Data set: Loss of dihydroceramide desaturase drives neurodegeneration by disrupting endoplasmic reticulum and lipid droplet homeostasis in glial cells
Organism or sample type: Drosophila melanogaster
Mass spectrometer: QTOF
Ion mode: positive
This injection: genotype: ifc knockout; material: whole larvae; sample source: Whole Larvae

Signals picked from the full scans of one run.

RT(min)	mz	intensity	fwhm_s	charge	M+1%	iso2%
0.59	368.426	7.4e4	2	1	25	4
0.60	201.102	2.6e4	7	1	14	-
0.60	130.159	1.3e4	40	-	-	-
0.62	200.094	1.7e4	8	-	-	-
0.64	102.128	2.8e6	40	-	-	-
0.66	103.131	1.8e5	40	1	3	-
0.67	141.113	2.1e4	33	-	-	-
0.70	116.144	1.1e5	41	-	-	-
0.72	88.112	4.8e5	40	1	6	-
0.72	103.955	1.5e4	29	1	3	-
0.87	117.147	1.0e4	40	1	7	-
1.02	130.109	2.0e4	41	-	-	-
1.03	352.935	1.4e4	38	-	-	-
1.05	198.953	1.0e4	38	-	-	-
1.07	1162.184	9.6e3	8	2	74	-
1.08	1162.309	1.1e4	10	-	-	-
1.11	176.971	3.8e4	41	-	-	-
1.12	1281.170	9.9e3	6	-	-	-
1.14	1281.358	9.7e3	6	-	-	-
1.15	1210.979	2.0e4	6	-	-	-
1.15	1214.974	1.3e4	6	1	15	-
1.15	1210.176	1.2e4	7	1	106	-
1.15	1210.779	2.8e4	6	-	-	-
1.15	1210.578	2.7e4	6	1	15	-
1.15	1210.377	2.3e4	6	1	32	-
1.15	1264.760	1.9e4	6	1	42	-
1.15	1584.955	1.3e4	6	1	58	28
1.15	1265.162	1.3e4	5	1	35	-
1.15	1215.175	1.2e4	5	-	-	-
1.15	1580.447	1.1e4	6	2	108	-
1.15	1585.455	1.0e4	6	1	52	41
1.15	1517.225	9.8e3	7	1	69	32
1.16	1264.961	1.5e4	6	1	44	-
1.16	1214.774	1.1e4	5	1	31	-
1.16	1268.166	1.1e4	6	1	69	68
1.16	1265.360	1.1e4	5	1	27	-
1.16	1584.704	1.0e4	6	2	132	-
1.16	1268.367	1.0e4	6	1	61	61
1.17	1264.562	1.5e4	6	1	58	-
1.25	968.960	3.2e4	5	2	95	-
1.25	204.087	1.1e4	3	-	-	-
1.26	608.089	3.3e4	3	1	21	-
1.26	768.122	1.6e4	4	1	29	12
1.26	646.644	9.9e3	5	-	-	-
1.27	464.081	2.1e4	3	1	20	-
1.27	485.358	1.1e4	4	1	32	-
1.28	403.253	1.5e4	4	1	25	-
1.28	384.773	9.9e3	4	2	43	-
1.29	664.117	1.1e5	3	1	24	14
1.29	414.242	9.8e3	3	2	41	-
1.30	523.087	3.7e4	2	1	23	-
1.30	428.037	3.1e4	3	1	15	-
1.30	375.224	2.4e4	4	1	20	-
1.30	369.249	1.8e4	4	1	25	-
1.30	489.114	1.7e4	3	1	15	-
1.30	296.098	1.5e4	2	-	-	-
1.30	277.140	1.5e4	2	-	-	-
1.30	276.120	1.3e4	2	-	-	-
1.30	278.087	1.3e4	3	-	-	-
1.30	427.095	1.2e4	3	1	22	-
1.30	332.562	1.1e4	2	2	29	-
1.30	1124.026	9.8e3	3	2	132	-
1.30	262.048	4.0e5	2	1	9	2
1.30	348.071	2.1e5	2	1	13	3
1.30	216.043	1.2e5	2	1	10	-
1.30	309.166	1.0e5	3	1	15	3
1.30	308.091	9.0e4	2	1	14	5
1.30	522.077	3.4e4	2	-	-	-
1.30	246.181	3.0e4	3	1	16	-
1.30	136.063	2.9e4	2	-	-	-
1.30	199.015	2.1e4	2	-	-	-
1.30	127.039	1.9e4	3	-	-	-
1.30	243.026	1.8e4	3	-	-	-
1.30	361.173	1.7e4	2	-	-	-
1.30	291.130	1.7e4	2	-	-	-
1.30	434.061	1.6e4	2	-	-	-
1.30	225.016	1.6e4	3	-	-	-
1.30	319.161	1.4e4	3	1	15	-
1.30	291.153	1.3e4	3	-	-	-
1.30	351.177	1.3e4	2	-	-	-
1.30	335.074	1.2e4	3	-	-	-
1.30	245.021	1.1e4	2	-	-	-
1.30	109.028	1.1e4	3	-	-	-
1.30	276.156	1.1e4	3	-	-	-
1.30	206.153	1.0e4	2	-	-	-
1.31	258.111	2.2e5	2	1	9	-
1.31	84.081	9.0e4	3	1	6	-
1.31	98.984	6.5e4	3	-	-	-
1.31	266.160	6.1e4	3	1	14	-
1.31	189.160	5.7e4	3	1	13	-
1.31	203.149	3.8e4	3	-	-	-
1.31	125.000	3.0e4	3	-	-	-
1.31	233.150	2.1e4	2	-	-	-
1.31	266.124	1.9e4	2	-	-	-
1.31	173.021	1.5e4	3	-	-	-
1.31	522.203	1.4e4	3	1	25	-
1.31	80.973	1.2e4	3	-	-	-
1.32	175.120	1.4e6	3	1	7	1
1.32	184.074	6.9e5	3	1	5	1
1.32	217.130	2.7e5	2	1	9	5
1.32	130.092	7.1e4	3	-	-	-
1.32	284.030	6.0e4	2	1	10	-
1.32	161.129	4.6e4	3	-	-	-
1.32	527.158	4.2e4	3	1	22	6
1.32	358.186	3.9e4	2	1	20	-
1.32	283.019	3.2e4	2	-	-	-
1.32	123.055	3.1e4	3	1	8	-
1.32	170.092	2.7e4	2	-	-	-
1.32	158.092	2.5e4	3	-	-	-
1.32	159.161	2.1e4	5	1	10	-
1.32	255.097	1.3e4	3	-	-	-
1.32	689.211	1.2e4	3	1	27	-
1.32	282.120	1.0e4	3	-	-	-
1.33	162.113	3.0e5	6	1	8	-
1.33	188.176	6.5e4	3	-	-	-
1.33	280.092	5.0e4	2	1	9	-
1.33	548.172	4.5e4	3	1	20	5
1.33	238.045	1.8e4	4	1	7	-
1.33	330.073	1.7e4	4	-	-	-
1.33	306.011	1.7e4	3	1	13	-
1.33	195.003	1.3e4	4	-	-	-
1.34	206.055	1.6e5	4	1	7	-
1.34	197.101	4.8e4	2	-	-	-
1.34	360.150	3.6e4	10	-	-	-
1.34	146.982	1.8e4	4	-	-	-
1.34	239.112	1.5e4	3	-	-	-
1.34	305.001	1.1e4	3	-	-	-
1.34	539.218	1.1e4	2	-	-	-
1.34	219.083	1.1e4	2	-	-	-
1.34	296.066	9.7e3	4	1	11	-
1.34	331.148	9.7e3	2	1	17	-
1.35	104.107	2.5e6	4	1	5	-
1.35	228.037	1.6e4	4	-	-	-
1.35	433.093	1.5e4	4	1	17	-
1.35	365.106	7.4e5	5	1	13	3
1.35	146.117	2.0e4	5	-	-	-
1.35	164.930	1.4e4	4	-	-	-
1.35	245.161	1.0e4	10	-	-	-
1.36	204.123	1.4e5	8	1	11	-
1.36	423.064	3.4e4	4	1	15	33
1.36	118.122	1.7e4	5	1	10	-
1.36	80.947	1.1e4	4	-	-	-
1.37	169.058	4.2e4	6	1	8	-
1.37	191.040	3.2e4	6	-	-	-
1.37	147.076	2.8e4	8	-	-	-
1.37	85.028	1.9e4	12	1	7	-
1.38	222.029	3.2e4	12	-	-	-
1.39	84.044	5.9e4	9	1	8	-
1.39	439.038	1.8e4	5	1	16	42
1.40	381.080	1.1e5	6	1	14	9
1.40	130.050	7.8e4	9	-	-	-
1.41	291.070	2.1e4	5	1	13	5
1.41	207.014	1.3e4	5	-	-	-
1.41	226.045	1.3e4	4	1	11	-
1.41	203.052	1.0e4	5	-	-	-
1.42	160.034	2.5e4	5	1	6	-
1.42	102.055	1.6e4	8	-	-	-
1.42	123.045	1.4e4	3	1	13	-
1.42	244.079	1.3e4	5	1	12	-
1.42	156.042	1.0e4	5	-	-	-
1.43	307.044	5.6e4	5	1	12	8
1.43	165.054	2.9e4	6	-	-	-
1.43	200.040	1.0e4	8	-	-	-
1.43	176.008	9.9e3	4	-	-	-
1.44	116.070	7.4e5	8	1	6	-
1.44	118.086	4.5e4	8	1	7	-
1.44	182.081	4.2e4	6	1	12	-
1.44	136.075	3.2e4	6	1	11	-
1.44	241.154	2.4e4	9	1	17	-
1.44	396.105	9.7e3	5	1	25	13
1.44	137.046	2.1e4	4	-	-	-
1.44	176.065	1.1e4	3	-	-	-
1.45	178.058	4.5e4	12	1	8	-
1.45	205.097	1.3e4	6	1	18	-
1.45	229.154	1.2e4	8	1	14	-
1.46	86.096	2.4e5	5	1	6	-
1.46	132.101	1.1e5	5	1	9	1
1.46	120.080	9.7e4	5	1	10	-
1.46	166.086	5.0e4	5	1	10	-
1.46	147.113	4.1e4	9	1	9	-
1.46	188.070	2.8e4	5	1	15	-
1.46	389.110	2.1e4	5	1	21	12
1.46	103.054	1.5e4	8	-	-	-
1.48	157.080	3.2e4	19	-	-	-
1.48	220.117	3.0e4	4	1	12	-
1.48	242.099	2.9e4	4	1	11	-
1.48	258.073	1.6e4	4	-	-	-
1.48	194.032	1.4e4	10	1	8	9
1.49	196.097	2.4e5	8	1	11	-
1.49	137.059	1.5e5	8	1	9	-
1.49	154.086	3.8e4	8	1	13	-
1.49	91.054	3.4e4	8	-	-	-
1.49	218.078	2.3e4	8	-	-	-
1.49	119.048	1.4e4	10	-	-	-
1.49	123.050	1.0e4	2	-	-	-
1.51	188.175	7.4e4	11	1	12	-
1.51	234.053	1.9e4	8	-	-	-
1.51	146.027	1.6e4	8	-	-	-
1.52	156.077	4.5e5	18	-	-	-
1.52	110.071	3.4e5	17	1	6	-
1.52	83.060	3.5e4	18	-	-	-
1.53	95.060	1.7e4	24	-	-	-
1.53	93.044	1.6e4	17	-	-	-
1.53	82.052	1.3e4	17	-	-	-
1.54	131.128	1.2e4	14	-	-	-
1.55	100.075	1.3e4	13	-	-	-
1.57	317.093	2.6e4	7	1	15	12
1.59	180.102	3.4e4	6	1	13	-
1.59	121.064	3.3e4	6	1	10	-
1.59	301.119	2.0e4	6	1	19	13
1.61	193.143	5.8e4	7	1	13	2
1.61	117.090	1.6e4	8	-	-	-
1.62	215.125	1.8e5	7	1	11	-
1.62	231.099	6.7e4	7	-	-	-
1.63	150.112	2.7e4	11	1	9	-
1.63	59.049	2.2e4	7	1	4	-
1.64	114.092	1.3e4	7	-	-	-
1.67	112.086	1.1e4	25	-	-	-
1.69	298.187	1.4e4	19	1	20	-
1.69	130.102	1.9e4	4	-	-	-
1.70	273.167	2.1e4	4	1	18	-
1.70	251.185	1.3e4	4	1	16	-
1.83	113.060	4.1e4	5	1	8	-
1.83	285.110	1.4e4	4	1	15	12
1.84	247.154	3.8e4	5	1	15	-
1.84	269.136	3.2e4	4	1	14	3
1.87	316.248	2.5e4	4	1	19	5
1.91	1014.544	1.2e4	5	2	121	-
1.92	360.275	3.0e4	4	1	26	4
1.99	336.229	1.1e5	4	1	18	2
2.05	342.263	3.0e4	4	1	22	-
2.07	387.179	9.9e4	4	1	21	4
2.07	404.206	8.6e4	4	1	24	5
2.07	488.300	4.9e4	4	1	33	7
2.07	425.135	4.7e4	4	1	24	9
2.07	474.284	3.1e4	4	1	48	11
2.07	431.217	2.7e4	4	1	28	5
2.07	445.232	2.6e4	4	-	-	-
2.07	460.268	1.4e4	4	1	32	8
2.07	105.068	1.3e4	4	-	-	-
2.07	502.243	1.1e4	4	1	30	10
2.18	386.290	1.6e4	9	1	24	5
2.19	362.244	3.7e4	4	1	22	4
2.23	338.244	5.2e4	4	1	22	3
2.23	350.244	2.8e4	5	1	20	3
2.27	246.243	2.8e5	4	1	15	2
2.27	228.232	4.0e4	4	1	17	-
2.27	583.255	1.7e4	4	1	37	8
2.32	301.165	2.4e4	5	1	18	-
2.32	113.060	9.0e4	5	1	7	-
2.32	318.192	8.5e4	5	1	17	3
2.32	323.147	2.1e4	5	1	20	-
2.32	84.044	1.7e4	41	-	-	-
2.35	344.281	2.7e5	4	1	20	3
2.36	130.050	2.6e4	41	1	7	-
2.36	147.076	1.1e4	40	-	-	-
2.37	415.212	7.6e4	4	1	27	5
2.37	502.317	3.7e4	5	1	33	9
2.37	453.168	2.0e4	4	1	24	12
2.37	459.249	1.7e4	5	1	33	6
2.37	488.301	1.4e4	5	1	30	8
2.38	432.239	8.1e4	4	1	26	5
2.38	516.332	5.7e4	4	1	35	6
2.38	473.265	1.2e4	5	-	-	-
2.43	383.302	1.5e4	4	1	26	4
2.45	352.260	1.2e4	5	1	20	-
2.46	388.306	1.6e5	4	1	23	3
2.57	386.242	1.5e4	5	1	25	-
2.58	364.260	3.1e6	6	1	21	3
2.58	370.296	2.8e5	10	1	20	3
2.59	219.188	3.9e4	4	1	13	2
2.60	320.308	1.1e4	4	1	20	-
2.61	316.212	5.2e4	4	1	17	3
2.63	260.259	3.2e4	5	1	17	3
2.70	414.322	5.1e4	5	1	30	4
2.72	304.300	4.7e4	4	1	24	3
2.73	358.296	9.5e4	5	1	23	4
2.74	175.119	2.1e4	25	-	-	-
2.75	84.044	1.2e4	28	-	-	-
2.76	130.050	1.7e4	30	1	9	-
2.76	390.275	1.5e4	5	1	31	5
2.93	378.275	2.1e4	12	1	25	-
2.97	102.177	1.3e5	12	-	-	-
2.99	385.318	2.4e4	5	1	22	-
3.00	354.285	2.5e4	4	1	21	5
3.04	366.276	1.3e5	5	1	24	4
3.05	342.228	7.6e4	5	1	21	4
3.05	364.210	1.2e4	4	1	27	-
3.07	330.228	2.9e4	4	1	21	4
3.08	378.225	1.2e4	5	-	-	-
3.09	356.243	3.2e4	5	1	25	-
3.09	629.510	1.9e4	4	1	39	10
3.09	496.348	1.0e4	4	1	26	10
3.10	274.275	6.4e5	5	1	18	2
3.10	256.264	6.9e4	5	1	17	3
3.16	668.421	1.0e4	4	1	41	12
3.21	468.309	1.2e4	5	1	34	7
3.23	457.278	3.3e5	6	1	23	4
3.23	473.252	1.3e5	5	1	23	10
3.23	479.333	7.1e4	6	1	24	4
3.23	155.070	4.4e4	5	-	-	-
3.23	493.349	3.6e4	6	1	35	-
3.23	273.170	3.2e4	5	1	15	2
3.23	163.133	3.2e4	5	1	10	-
3.23	145.122	3.1e4	5	-	-	-
3.23	255.159	2.6e4	5	1	16	-
3.23	429.369	1.9e4	6	1	30	6
3.23	111.044	1.2e4	5	1	12	-
3.23	400.281	1.0e4	6	-	-	-
3.24	452.323	4.2e6	5	1	23	4
3.24	435.296	2.2e5	5	1	23	4
3.24	536.416	1.7e5	6	1	30	5
3.24	522.401	1.3e5	6	1	28	5
3.24	317.196	8.6e4	5	1	16	3
3.24	378.226	7.8e4	5	1	23	4
3.24	394.199	3.7e4	6	1	21	9
3.24	217.108	3.1e4	5	1	11	-
3.24	157.086	2.2e4	5	1	10	3
3.24	89.060	2.1e4	5	1	5	-
3.24	733.461	1.7e4	4	1	43	13
3.25	356.244	2.1e5	5	1	20	3
3.25	508.384	2.5e4	6	1	31	7
3.25	372.312	2.1e6	6	1	20	3
3.25	313.238	1.3e4	6	1	22	-
3.30	537.381	1.1e4	4	2	56	-
3.33	515.367	1.3e4	5	2	56	-
3.37	392.291	4.1e4	5	1	25	4
3.40	141.113	2.1e4	565	-	-	-
3.40	408.296	1.2e4	5	1	25	6
3.42	471.341	1.4e4	5	2	53	-
3.42	300.290	1.3e4	5	1	29	-
3.44	416.337	5.4e4	5	1	22	5
3.45	380.291	1.8e4	6	1	25	4
3.46	102.177	1.3e5	15	-	-	-
3.46	449.328	1.3e4	6	2	46	-
3.47	880.620	1.0e4	5	1	44	14
3.48	468.309	1.4e5	5	1	24	4
3.52	836.594	1.2e4	5	1	44	15
3.53	494.325	1.1e5	5	1	26	5
3.57	398.327	9.7e5	6	1	25	3
3.58	792.568	1.2e4	5	1	46	15
3.63	748.542	1.5e4	5	1	38	12
3.64	796.542	1.7e4	5	1	41	11
3.66	426.262	1.8e4	5	1	25	5
3.69	752.516	2.5e4	5	1	44	11
3.69	704.515	1.6e4	5	1	43	11
3.71	382.199	2.0e4	5	1	23	10
3.71	134.045	1.1e4	5	1	8	-
3.72	344.244	2.5e5	5	1	19	3
3.72	366.226	6.3e4	5	1	19	4
3.72	709.465	2.0e4	2	1	37	11
3.72	386.327	1.0e4	6	1	29	-
3.72	388.281	9.9e3	4	1	25	12
3.74	452.277	1.2e4	5	1	31	5
3.74	176.971	2.4e4	326	-	-	-
3.74	288.290	1.2e4	5	1	19	-
3.75	660.489	1.6e4	5	1	36	10
3.76	708.489	4.1e4	5	-	-	-
3.81	494.325	3.2e5	5	1	25	4
3.82	664.463	5.9e4	5	1	36	8
3.82	616.463	1.4e4	5	1	33	9
3.83	103.955	1.2e4	245	-	-	-
3.88	442.353	1.6e4	6	1	27	6
3.89	620.437	8.4e4	5	1	33	8
3.89	332.331	1.9e4	6	1	24	4
3.89	572.437	1.1e4	5	1	34	8
3.95	528.411	9.8e3	6	1	33	8
3.96	576.411	1.1e5	5	1	32	8
3.97	386.327	2.1e4	6	1	27	5
3.98	358.260	2.0e5	5	1	19	3
3.98	380.241	9.8e4	5	1	19	4
3.98	520.340	6.0e4	5	1	28	6
3.98	396.215	3.6e4	5	1	23	10
3.98	459.380	3.4e4	5	1	29	5
3.98	737.492	1.9e4	4	1	41	13
3.98	402.296	1.9e4	5	1	22	7
3.98	445.364	1.0e4	5	1	31	6
3.98	84.044	9.8e3	8	-	-	-
4.02	424.343	1.3e5	6	1	25	4
4.03	452.277	4.4e4	5	1	23	5
4.03	532.385	1.3e5	5	1	29	6
4.12	488.359	1.2e5	5	1	26	6
4.19	444.332	1.1e5	5	1	25	5
4.19	449.287	1.1e4	5	1	29	6
4.19	396.332	9.8e3	6	1	29	-
4.26	400.306	8.1e4	5	1	25	3
4.26	352.306	1.6e4	5	1	19	4
4.27	405.261	1.4e4	5	1	25	8
4.27	383.280	1.1e4	5	1	28	5
4.30	520.340	7.9e4	6	1	28	5
4.32	356.280	2.8e4	5	1	23	-
4.33	308.280	1.3e4	5	1	21	-
4.43	384.275	3.0e4	5	1	22	4
4.43	406.257	1.8e4	5	1	25	5
4.52	478.293	1.8e4	5	1	28	-
4.59	284.331	2.7e4	7	1	29	3
4.62	302.306	1.9e4	6	1	24	-
4.63	581.309	1.3e4	5	1	31	7
4.67	400.342	1.4e4	6	1	26	6
4.82	496.340	1.5e4	6	1	28	7
